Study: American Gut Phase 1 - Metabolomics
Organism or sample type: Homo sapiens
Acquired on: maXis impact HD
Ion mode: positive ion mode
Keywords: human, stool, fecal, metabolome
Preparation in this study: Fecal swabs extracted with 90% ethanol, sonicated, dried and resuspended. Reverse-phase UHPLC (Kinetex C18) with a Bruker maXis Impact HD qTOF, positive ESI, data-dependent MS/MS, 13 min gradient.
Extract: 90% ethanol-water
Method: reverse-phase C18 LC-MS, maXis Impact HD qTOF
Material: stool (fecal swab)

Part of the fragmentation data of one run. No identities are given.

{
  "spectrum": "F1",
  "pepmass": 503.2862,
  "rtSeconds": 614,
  "mzs": [149.0843, 161.1311, 165.9298, 187.1339, 266.1123, 278.8144, 323.9129, 368.7975, 422.8363, 437.1941, 437.9654, 438.1977, 442.2950, 455.1205, 480.8184, 487.2860, 496.4083, 497.4712, 500.4188, 500.4857, 501.2802, 501.3383, 501.3864, 503.2867],
  "intensities": [4, 4, 3, 4, 3, 4, 3, 5, 3, 3, 5, 8, 4, 5, 3, 5, 4, 3, 5, 9, 3, 22, 5, 100]
}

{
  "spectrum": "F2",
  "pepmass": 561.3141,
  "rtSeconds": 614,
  "mzs": [115.1137, 129.1034, 193.1217, 226.1155, 226.9569, 281.2976, 282.2742, 291.1223, 309.0649, 310.3094, 311.3012, 342.9751, 438.3417, 447.7087, 470.3774, 492.9896, 498.9811, 500.8124, 515.3226, 516.3229, 530.3679, 546.9741, 553.9523, 558.2472, 559.3792, 559.5176, 559.5975, 559.7437],
  "intensities": [4, 3, 4, 3, 3, 3, 10, 3, 4, 9, 5, 3, 4, 5, 4, 4, 3, 4, 13, 5, 3, 3, 3, 4, 100, 16, 4, 4]
}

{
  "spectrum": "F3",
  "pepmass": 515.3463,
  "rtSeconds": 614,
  "mzs": [133.9671, 188.9703, 190.9091, 233.1181, 254.2546, 282.2697, 317.2810, 318.7860, 328.2030, 370.7458, 378.9633, 392.9943, 399.7744, 409.1138, 411.2642, 427.2678, 469.3225, 499.5033, 501.5188, 512.3894, 512.5179, 513.2823, 513.3727, 513.5017, 515.3534],
  "intensities": [4, 3, 4, 4, 5, 4, 4, 4, 5, 4, 5, 3, 5, 3, 7, 5, 4, 4, 3, 8, 6, 7, 6, 4, 100]
}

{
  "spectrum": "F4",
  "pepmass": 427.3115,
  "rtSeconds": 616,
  "mzs": [145.1004, 155.0838, 182.8184, 206.8952, 242.2846, 301.1290, 307.1480, 319.3012, 321.2043, 368.9958, 409.0984, 425.1351, 425.1940, 425.3567],
  "intensities": [62, 79, 100, 65, 76, 62, 56, 65, 91, 68, 68, 47, 74, 65]
}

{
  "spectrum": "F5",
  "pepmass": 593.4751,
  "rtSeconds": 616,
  "mzs": [87.0436, 106.0829, 117.0676, 195.1023, 278.2505, 284.2991, 308.2929, 310.3109, 325.0771, 328.3429, 399.2135, 404.1913, 535.2492, 545.3685, 551.5138, 590.3704, 590.5637, 591.3257, 591.3686, 591.5525, 593.4713],
  "intensities": [6, 9, 7, 5, 6, 7, 5, 18, 7, 5, 7, 8, 6, 7, 8, 13, 10, 7, 11, 5, 100]
}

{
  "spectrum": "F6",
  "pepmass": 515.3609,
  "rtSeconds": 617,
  "mzs": [180.1118, 233.0264, 257.1488, 283.2650, 335.2256, 357.0016, 386.9795, 421.2005, 449.0201, 475.8221, 489.8088, 489.8803, 512.5056, 513.3599, 513.4160, 513.5105, 513.8248, 515.3581],
  "intensities": [4, 5, 4, 8, 3, 5, 6, 6, 5, 4, 6, 5, 4, 8, 4, 3, 6, 100]
}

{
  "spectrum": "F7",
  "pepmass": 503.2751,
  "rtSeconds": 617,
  "mzs": [130.0942, 187.0611, 225.1417, 305.2521, 315.2222, 337.1699, 349.2774, 367.2108, 392.9893, 399.2331, 411.2594, 412.2712, 420.9298, 439.1797, 441.0747, 441.8023, 444.1935, 444.2237, 457.2779, 458.2881, 459.2901, 464.9758, 478.0044, 500.1503, 500.4719, 501.2607, 501.3593],
  "intensities": [24, 28, 29, 36, 41, 32, 17, 24, 25, 55, 17, 26, 21, 27, 25, 27, 21, 23, 80, 33, 36, 59, 33, 17, 21, 26, 100]
}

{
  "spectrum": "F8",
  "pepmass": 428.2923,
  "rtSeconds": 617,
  "mzs": [90.9744, 144.0785, 167.1109, 192.1449, 219.1482, 242.8434, 256.2440, 346.6925, 363.2889, 374.1874, 381.2589, 383.2835, 386.9806, 406.9344, 408.3866, 425.4833, 426.4222],
  "intensities": [48, 86, 48, 81, 59, 43, 43, 64, 38, 50, 59, 50, 43, 40, 57, 100, 69]
}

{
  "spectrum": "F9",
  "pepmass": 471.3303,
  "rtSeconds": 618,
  "mzs": [167.1354, 172.0931, 175.0324, 191.0872, 206.8940, 280.9131, 293.1725, 307.1060, 326.8349, 353.2256, 409.1937, 410.7467, 427.2604, 428.0061, 468.3418, 468.4248, 468.5693, 469.4237, 469.5502, 471.3285],
  "intensities": [4, 4, 7, 5, 4, 4, 3, 4, 5, 4, 4, 5, 3, 6, 3, 4, 7, 3, 6, 100]
}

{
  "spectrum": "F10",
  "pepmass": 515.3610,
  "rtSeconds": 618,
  "mzs": [101.0586, 137.0538, 208.8967, 221.0077, 256.2619, 267.1678, 285.0714, 316.9876, 333.0736, 468.3432, 469.3532, 473.9120, 495.3928, 495.8524, 510.4799, 512.3413, 512.4628, 513.3723, 513.5078],
  "intensities": [77, 100, 73, 97, 93, 80, 63, 67, 63, 70, 57, 70, 93, 67, 63, 57, 80, 83, 67]
}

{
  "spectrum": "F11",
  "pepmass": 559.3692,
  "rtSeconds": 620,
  "mzs": [111.1120, 125.0825, 145.0982, 148.9606, 203.1358, 205.1065, 239.1697, 242.2874, 261.1648, 293.1676, 294.9165, 310.3528, 355.1816, 390.9774, 410.8734, 457.2033, 457.2778, 471.2222, 473.2367, 513.3344, 514.9670, 515.3221, 545.3995, 556.4112, 556.5140, 557.2518, 557.3845, 557.4316],
  "intensities": [25, 34, 24, 21, 56, 31, 37, 34, 28, 23, 29, 33, 22, 34, 43, 31, 22, 30, 25, 23, 27, 100, 31, 34, 28, 22, 53, 45]
}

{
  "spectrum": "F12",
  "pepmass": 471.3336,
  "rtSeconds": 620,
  "mzs": [89.0576, 98.9835, 133.0866, 134.0959, 141.0980, 145.0454, 249.0956, 269.1043, 283.1220, 286.2762, 294.2188, 333.0291, 409.1786, 427.2741, 468.2379, 468.4167, 468.4491, 468.5354, 468.5645, 469.2474, 469.4141, 471.3291],
  "intensities": [7, 6, 8, 7, 4, 7, 7, 6, 6, 6, 8, 4, 6, 4, 4, 5, 5, 8, 5, 5, 5, 100]
}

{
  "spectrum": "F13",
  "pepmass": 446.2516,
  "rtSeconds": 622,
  "mzs": [132.9862, 140.0702, 167.0353, 167.0733, 195.1250, 196.9435, 198.0188, 252.0411, 266.0906, 331.0247, 354.1806, 382.2173, 384.1891, 399.2332, 400.2142, 400.2430, 400.9398, 429.0909, 443.3006, 443.3360, 444.3000, 444.3411],
  "intensities": [16, 15, 16, 15, 12, 12, 24, 15, 26, 17, 59, 25, 23, 100, 19, 33, 13, 33, 20, 26, 31, 28]
}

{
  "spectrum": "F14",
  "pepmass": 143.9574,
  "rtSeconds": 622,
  "mzs": [116.9733, 117.9596, 121.9655, 131.9600],
  "intensities": [3, 2, 100, 11]
}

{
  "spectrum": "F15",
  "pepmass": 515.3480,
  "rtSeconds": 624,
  "mzs": [162.0542, 177.1139, 237.1417, 256.0026, 258.1880, 300.3026, 304.9382, 399.8012, 430.4521, 446.9859, 467.3713, 495.3823, 495.8390, 505.9274, 512.3477, 512.3940, 512.4630, 513.2173, 513.3370, 513.3801],
  "intensities": [75, 100, 50, 58, 64, 72, 72, 61, 61, 78, 50, 69, 61, 44, 53, 44, 72, 61, 100, 47]
}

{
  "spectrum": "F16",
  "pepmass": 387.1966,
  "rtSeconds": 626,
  "mzs": [87.0421, 90.9745, 122.1054, 237.1349, 239.2309, 283.1512, 329.1729, 341.1910, 351.2587, 370.2390, 385.2574, 385.2917, 385.3726, 387.1982],
  "intensities": [3, 3, 3, 3, 4, 3, 4, 13, 3, 3, 13, 15, 4, 100]
}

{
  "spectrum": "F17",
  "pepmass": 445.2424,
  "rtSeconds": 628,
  "mzs": [140.0474, 161.1315, 165.0961, 214.9882, 221.0038, 227.0856, 239.0066, 253.1601, 264.9041, 292.9786, 341.1906, 369.2209, 389.1269, 389.2522, 399.2418, 441.9468, 443.2314, 443.2911, 443.3347, 445.2390],
  "intensities": [4, 3, 5, 3, 5, 3, 6, 4, 3, 5, 3, 4, 3, 5, 7, 5, 4, 6, 25, 100]
}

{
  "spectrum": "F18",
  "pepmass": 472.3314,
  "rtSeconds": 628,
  "mzs": [133.1021, 145.0994, 168.9990, 323.2582, 328.0884, 355.0067, 447.0027, 452.0001, 458.7016, 469.3499, 469.9644, 470.3201],
  "intensities": [77, 70, 67, 83, 70, 67, 60, 53, 100, 73, 80, 90]
}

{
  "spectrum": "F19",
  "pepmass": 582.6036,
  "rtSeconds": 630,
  "mzs": [81.0339, 139.0330, 141.1874, 167.0782, 210.1861, 239.0307, 272.9706, 281.2955, 282.2800, 283.2829, 285.2781, 299.2686, 299.3036, 300.3143, 301.3244, 384.2123, 415.0079, 537.5298, 538.3547, 538.5344, 543.0035, 544.9720, 559.8708, 567.5692, 579.3497, 579.5822, 579.8909],
  "intensities": [9, 7, 6, 9, 5, 6, 5, 12, 100, 16, 14, 5, 31, 11, 5, 5, 4, 35, 6, 11, 5, 5, 7, 7, 10, 5, 5]
}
